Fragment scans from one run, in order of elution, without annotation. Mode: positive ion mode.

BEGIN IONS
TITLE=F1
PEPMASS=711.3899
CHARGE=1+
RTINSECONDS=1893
579.1832 28
613.5743 43
630.6319 34
648.4320 30
651.4181 33
652.8544 40
653.5125 89
675.6334 32
693.5151 100
694.4249 86
END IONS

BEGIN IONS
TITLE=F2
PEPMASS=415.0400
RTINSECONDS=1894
327.0214 100
338.3209 22
341.1924 21
352.3580 23
355.2930 22
357.1430 19
370.3443 21
379.3630 20
397.3045 93
398.1510 20
END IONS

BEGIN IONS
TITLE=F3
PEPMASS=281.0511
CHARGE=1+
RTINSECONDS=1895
123.1557 6
169.1667 6
221.0643 34
225.1997 7
239.2256 11
245.2258 18
253.1710 5
262.2303 8
263.2008 100
264.1642 14
END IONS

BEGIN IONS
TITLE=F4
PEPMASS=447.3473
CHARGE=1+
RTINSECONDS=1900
141.0516 84
149.0417 5
289.1231 100
307.1393 36
387.1695 4
389.4203 4
391.1161 43
429.2440 22
430.4650 15
431.1340 72
END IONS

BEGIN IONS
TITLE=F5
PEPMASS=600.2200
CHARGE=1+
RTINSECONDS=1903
373.1589 21
374.1295 12
375.0708 22
507.1526 7
522.2269 17
523.1205 100
523.7656 6
555.4216 9
582.2428 15
583.4088 9
END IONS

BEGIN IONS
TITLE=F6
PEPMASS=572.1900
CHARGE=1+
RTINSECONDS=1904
373.1949 21
387.3883 21
491.4200 43
509.3723 60
512.3208 28
523.1997 100
527.3896 32
554.3811 93
555.4721 62
563.5710 51
END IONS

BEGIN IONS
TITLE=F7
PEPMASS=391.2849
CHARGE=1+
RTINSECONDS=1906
71.0611 11
113.0758 38
148.9392 100
166.9522 21
233.0726 4
247.0844 3
261.0719 19
279.0742 93
289.1042 4
373.2963 6
END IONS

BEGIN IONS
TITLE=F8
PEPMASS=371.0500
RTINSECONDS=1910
128.9998 15
147.0166 12
195.0343 11
241.1651 14
259.1521 46
295.0259 5
311.0422 9
329.0118 58
353.1455 14
355.1073 100
END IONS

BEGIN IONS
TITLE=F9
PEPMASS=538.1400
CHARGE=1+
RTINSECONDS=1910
104.1072 100
149.0450 72
184.0734 35
281.0513 38
282.0516 20
283.0487 53
299.0619 54
300.0618 23
301.0593 61
346.9751 29
END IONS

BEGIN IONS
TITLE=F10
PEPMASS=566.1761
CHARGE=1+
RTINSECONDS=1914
184.0410 12
282.0429 11
296.9672 10
299.0581 10
503.8424 30
507.3014 21
521.9494 100
548.4136 46
549.3286 57
550.2361 11
END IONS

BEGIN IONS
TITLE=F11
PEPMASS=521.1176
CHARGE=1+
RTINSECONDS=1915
223.0549 46
281.0395 100
283.1385 17
297.0579 38
298.9810 33
475.3487 13
502.5319 50
503.3044 70
504.1893 16
505.1166 40
END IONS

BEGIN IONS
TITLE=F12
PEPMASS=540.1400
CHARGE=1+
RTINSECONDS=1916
477.4011 36
479.6578 9
480.4331 9
482.3734 10
494.6834 9
495.5307 37
507.0524 28
521.4852 14
522.5292 35
523.3133 100
END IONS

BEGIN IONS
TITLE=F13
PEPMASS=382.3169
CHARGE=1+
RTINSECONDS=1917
97.1325 3
103.0329 100
175.0833 62
311.3127 3
323.1789 4
324.1916 3
337.3452 25
346.2034 5
364.3337 30
365.2105 11
END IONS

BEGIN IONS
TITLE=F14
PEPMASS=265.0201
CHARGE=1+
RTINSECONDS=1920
109.1170 8
149.1813 9
151.1370 7
163.1235 11
205.2382 12
207.1151 8
223.2122 12
229.2158 12
237.1465 8
247.2483 100
END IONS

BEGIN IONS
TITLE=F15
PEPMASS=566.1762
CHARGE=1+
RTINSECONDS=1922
183.9824 14
223.0735 18
281.0495 27
297.0400 13
298.9081 23
503.3427 12
520.4622 16
521.1180 100
548.3144 71
566.1732 13
END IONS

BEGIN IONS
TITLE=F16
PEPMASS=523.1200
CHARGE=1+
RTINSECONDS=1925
224.9834 14
280.9973 22
282.9690 40
299.0663 17
301.0853 18
459.3672 22
460.3422 15
477.3727 16
504.3522 48
505.2733 100
END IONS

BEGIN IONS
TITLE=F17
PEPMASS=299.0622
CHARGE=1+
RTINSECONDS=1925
95.0854 62
109.1014 78
170.8889 48
249.0344 60
280.2617 100
290.7367 42
END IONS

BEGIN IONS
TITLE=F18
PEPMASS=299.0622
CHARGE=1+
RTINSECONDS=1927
199.1248 45
211.1179 11
239.1748 25
253.2654 22
254.1442 12
257.2718 10
263.2213 15
281.1923 100
282.2681 15
283.0760 36
END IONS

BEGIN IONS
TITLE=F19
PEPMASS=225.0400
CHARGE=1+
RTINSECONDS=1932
109.0648 5
123.0848 11
137.0752 5
151.1642 9
165.0355 6
179.1758 12
183.1173 25
189.0956 8
207.1029 91
209.0338 100
END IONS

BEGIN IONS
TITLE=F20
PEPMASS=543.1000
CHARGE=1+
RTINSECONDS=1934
479.3943 29
480.4696 27
483.3699 29
496.3865 24
497.4881 15
498.3194 27
508.4541 24
524.5591 47
525.4366 100
526.4341 60
END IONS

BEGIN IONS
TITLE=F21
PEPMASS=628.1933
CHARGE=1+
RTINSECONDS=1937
269.1547 7
341.2679 100
342.3198 37
489.1245 8
565.5554 12
582.5341 7
583.3899 6
609.7106 11
610.5437 17
611.5206 25
END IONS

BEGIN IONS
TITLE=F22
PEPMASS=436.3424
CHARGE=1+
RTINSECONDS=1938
98.9843 27
100.1123 100
149.0234 58
163.8195 5
167.0347 9
218.7751 4
251.0478 9
295.0473 4
324.6715 5
335.6611 4
END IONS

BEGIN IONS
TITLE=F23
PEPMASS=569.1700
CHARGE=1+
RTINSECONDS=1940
194.9671 21
455.1667 21
469.9928 24
506.4757 31
511.4959 44
522.7755 48
523.5333 78
524.4556 100
550.5800 63
551.2572 87
END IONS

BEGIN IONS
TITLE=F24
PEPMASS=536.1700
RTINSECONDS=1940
149.0450 54
167.0555 11
221.0843 12
223.0637 10
281.0515 79
299.0621 100
341.0183 11
344.9766 16
359.0287 16
415.0370 60
END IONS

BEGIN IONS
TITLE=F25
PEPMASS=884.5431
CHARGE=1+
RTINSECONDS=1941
121.0288 4
150.9559 4
184.0732 21
193.9025 4
211.8681 4
227.1997 13
452.1198 5
513.2313 12
628.5724 4
797.5059 100
END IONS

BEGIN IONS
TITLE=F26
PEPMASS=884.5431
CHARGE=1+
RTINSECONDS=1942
562.4246 3
624.5643 5
699.6631 27
700.5549 3
797.5148 100
798.5862 7
825.4020 3
848.5178 5
866.5585 19
867.6643 6
END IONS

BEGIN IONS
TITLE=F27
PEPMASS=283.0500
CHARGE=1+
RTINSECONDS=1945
97.1229 5
123.0739 5
177.0474 8
185.1563 5
223.0670 7
241.1182 8
247.2681 16
265.1445 100
266.3265 7
267.0494 13
END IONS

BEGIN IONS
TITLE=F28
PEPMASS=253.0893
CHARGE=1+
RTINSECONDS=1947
137.0809 6
175.0962 9
177.0828 11
192.9667 16
194.9581 70
207.1966 12
210.9735 77
217.1858 25
225.2367 6
235.2001 100
END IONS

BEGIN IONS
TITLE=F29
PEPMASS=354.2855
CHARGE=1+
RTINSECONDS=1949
103.0734 100
175.0719 69
266.9978 7
309.1847 4
336.3430 8
337.2315 30
END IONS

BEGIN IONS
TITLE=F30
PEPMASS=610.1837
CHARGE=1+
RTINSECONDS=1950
149.0450 18
221.0845 26
239.0950 13
281.0515 14
285.0099 30
299.0621 19
355.0702 100
400.9853 11
415.0374 9
418.9958 7
END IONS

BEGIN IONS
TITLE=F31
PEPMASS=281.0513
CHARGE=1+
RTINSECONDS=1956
105.0306 14
189.2253 6
205.1461 11
207.1485 9
221.1459 21
235.2959 15
238.2310 6
245.2960 15
263.2004 100
264.2372 7
END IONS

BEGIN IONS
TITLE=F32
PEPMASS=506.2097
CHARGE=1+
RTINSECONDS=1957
155.1015 13
281.9984 21
283.0284 13
284.0774 12
371.0609 29
443.3303 18
461.3190 100
488.4699 33
489.2956 13
490.1863 36
END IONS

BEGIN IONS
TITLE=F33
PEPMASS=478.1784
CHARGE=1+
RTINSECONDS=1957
99.0446 44
100.1123 100
106.0837 29
112.9484 32
113.0596 59
137.0954 43
138.9100 29
169.0867 46
227.7930 29
333.2075 37
END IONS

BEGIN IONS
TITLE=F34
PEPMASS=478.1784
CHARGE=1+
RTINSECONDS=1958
122.9723 12
127.1439 13
371.1419 42
381.3322 16
415.2899 23
418.3272 13
433.3166 100
459.4411 17
460.2951 67
461.2607 25
END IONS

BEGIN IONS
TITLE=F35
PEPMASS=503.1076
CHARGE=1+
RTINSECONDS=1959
149.0448 100
167.0553 20
221.0840 19
281.0512 83
299.0618 98
326.9662 13
341.0173 13
344.9763 44
359.0291 18
415.0360 36
END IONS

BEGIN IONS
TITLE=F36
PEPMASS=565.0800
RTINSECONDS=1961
178.9984 4
341.2920 6
371.0032 100
371.8448 5
477.1687 14
505.0767 8
520.1238 9
546.5983 11
547.4607 26
548.4479 6
END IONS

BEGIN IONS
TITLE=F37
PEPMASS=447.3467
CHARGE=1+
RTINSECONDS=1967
141.0471 67
289.0414 100
307.1608 39
387.2656 4
389.1624 5
391.0694 15
401.4565 6
429.2594 21
430.2580 8
431.0554 62
END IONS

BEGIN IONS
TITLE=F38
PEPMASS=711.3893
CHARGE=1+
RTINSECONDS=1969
495.7761 4
587.5044 5
590.8560 4
613.5785 11
623.2269 6
653.3202 100
666.4601 11
692.9044 11
693.6921 27
694.5857 4
END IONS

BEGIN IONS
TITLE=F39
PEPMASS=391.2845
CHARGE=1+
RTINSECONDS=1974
113.0882 34
148.9562 98
166.9790 19
261.2073 16
279.1427 100
373.3225 5
END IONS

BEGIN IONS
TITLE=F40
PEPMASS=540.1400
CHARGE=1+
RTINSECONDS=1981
283.1041 9
298.8653 8
301.1364 5
459.4317 4
477.3598 19
495.3152 17
507.2241 10
521.5591 9
522.5392 27
523.1517 100
END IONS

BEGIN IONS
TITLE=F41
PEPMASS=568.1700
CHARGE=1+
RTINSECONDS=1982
371.2424 8
481.3484 11
487.5194 20
505.3833 79
510.5674 18
523.3069 100
524.1496 11
549.7384 17
550.4316 59
551.4272 20
END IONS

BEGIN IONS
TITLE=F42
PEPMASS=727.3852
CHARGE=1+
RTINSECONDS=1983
485.2640 4
607.5553 9
629.5515 96
630.5144 4
653.4685 4
654.4064 11
667.3289 5
669.3253 100
671.2903 16
709.5199 21
END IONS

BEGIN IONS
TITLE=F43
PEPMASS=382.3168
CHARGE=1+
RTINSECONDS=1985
103.0281 100
175.0571 59
319.2496 4
322.1576 4
323.2136 5
325.0555 5
337.2566 19
346.1574 7
364.2624 32
365.1999 13
END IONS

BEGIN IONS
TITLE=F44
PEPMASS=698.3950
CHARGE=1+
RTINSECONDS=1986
295.1299 22
397.0091 18
578.6354 18
600.6346 100
635.5171 47
638.6830 15
640.4816 47
641.5632 16
680.4083 78
681.4968 34
END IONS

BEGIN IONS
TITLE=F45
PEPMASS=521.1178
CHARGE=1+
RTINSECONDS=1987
222.9644 21
280.9964 53
297.0886 18
299.0262 18
461.3857 21
475.4614 32
476.4499 20
502.6065 49
503.3911 100
505.3109 19
END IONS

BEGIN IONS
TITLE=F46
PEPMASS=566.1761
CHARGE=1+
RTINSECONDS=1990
421.4204 21
504.5009 21
507.4485 15
509.4396 26
521.8670 61
522.6113 17
531.1968 11
532.4182 12
549.3098 100
550.3484 24
END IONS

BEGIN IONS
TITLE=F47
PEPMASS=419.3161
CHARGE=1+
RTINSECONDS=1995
85.1038 15
127.0310 59
148.9703 10
265.3010 10
275.1085 100
293.1348 45
361.3146 8
374.2940 10
401.3723 31
402.2841 7
END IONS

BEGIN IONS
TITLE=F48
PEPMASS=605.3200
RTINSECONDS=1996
224.9315 18
265.1466 12
267.2326 5
269.0504 11
279.1070 8
335.2018 11
337.1943 11
399.1255 100
400.1135 9
587.4742 12
END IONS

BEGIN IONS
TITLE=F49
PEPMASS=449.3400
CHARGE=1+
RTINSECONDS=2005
290.1570 16
361.3495 13
386.2043 11
389.2794 20
391.3285 15
393.0524 14
404.2684 31
431.3283 100
432.4279 39
433.1949 24
END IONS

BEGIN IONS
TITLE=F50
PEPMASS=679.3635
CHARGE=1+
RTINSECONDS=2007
184.0869 32
605.4534 35
606.3872 47
616.7402 30
619.5386 34
621.3751 99
643.6691 44
660.6885 36
661.6309 100
662.5758 50
END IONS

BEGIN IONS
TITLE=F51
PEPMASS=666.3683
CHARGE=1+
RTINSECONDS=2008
223.0521 5
271.2061 7
279.1150 9
335.1775 11
433.1545 6
453.1232 9
509.1855 41
565.2487 14
621.3109 100
622.3137 3
END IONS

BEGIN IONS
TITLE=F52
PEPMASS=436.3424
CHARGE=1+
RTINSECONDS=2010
98.9843 44
100.1123 100
149.0234 37
155.0131 4
210.9507 7
251.0468 8
312.1962 4
383.7886 5
418.3679 4
436.3475 11
END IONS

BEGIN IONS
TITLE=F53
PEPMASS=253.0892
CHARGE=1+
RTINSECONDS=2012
111.1253 9
177.0804 9
179.1989 11
193.1557 23
195.0184 86
207.1907 20
211.0430 95
217.1487 31
235.2322 100
236.2856 10
END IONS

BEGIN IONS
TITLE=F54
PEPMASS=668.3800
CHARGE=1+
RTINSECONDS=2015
336.1812 4
434.1573 5
435.1600 5
454.1255 7
455.1296 4
510.1887 19
511.1905 28
567.2549 8
622.3120 11
623.3168 100
END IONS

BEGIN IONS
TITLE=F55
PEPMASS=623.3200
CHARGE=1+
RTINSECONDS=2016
147.1170 4
148.1202 3
244.9979 4
295.1096 2
377.0920 3
378.0954 4
433.1544 15
434.1582 28
435.1605 13
623.3174 100
END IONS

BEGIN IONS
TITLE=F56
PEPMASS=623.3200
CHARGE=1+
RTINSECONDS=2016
352.2631 8
377.1336 11
378.1427 11
433.2280 64
434.2111 100
435.2025 27
510.2598 17
511.2414 7
566.3069 22
567.3030 11
END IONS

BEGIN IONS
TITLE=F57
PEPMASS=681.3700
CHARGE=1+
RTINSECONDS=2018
496.5447 15
607.4606 8
618.5204 22
621.3275 88
622.3236 100
623.4199 10
639.3234 10
644.7866 11
663.2483 20
672.3657 12
END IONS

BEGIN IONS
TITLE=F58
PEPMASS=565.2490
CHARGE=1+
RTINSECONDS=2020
215.0723 4
241.1429 4
271.1653 10
279.0411 5
335.1320 17
453.1010 7
509.1905 100
END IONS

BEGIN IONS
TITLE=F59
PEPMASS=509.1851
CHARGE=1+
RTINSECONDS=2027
223.1124 16
279.1442 10
297.1910 2
397.1503 6
453.1802 100
453.9682 6
END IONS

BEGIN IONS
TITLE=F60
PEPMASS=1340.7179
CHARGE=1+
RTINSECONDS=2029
624.4366 9
718.2183 11
719.3302 97
720.4446 100
721.1439 6
722.2108 6
1000.3174 8
1177.4199 7
1194.0162 8
1295.7736 7
END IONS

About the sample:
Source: Mus musculus
Instrument: LTQ Orbitrap Velos
Material: lung
Method: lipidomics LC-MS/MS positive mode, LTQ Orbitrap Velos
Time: 2 days
Data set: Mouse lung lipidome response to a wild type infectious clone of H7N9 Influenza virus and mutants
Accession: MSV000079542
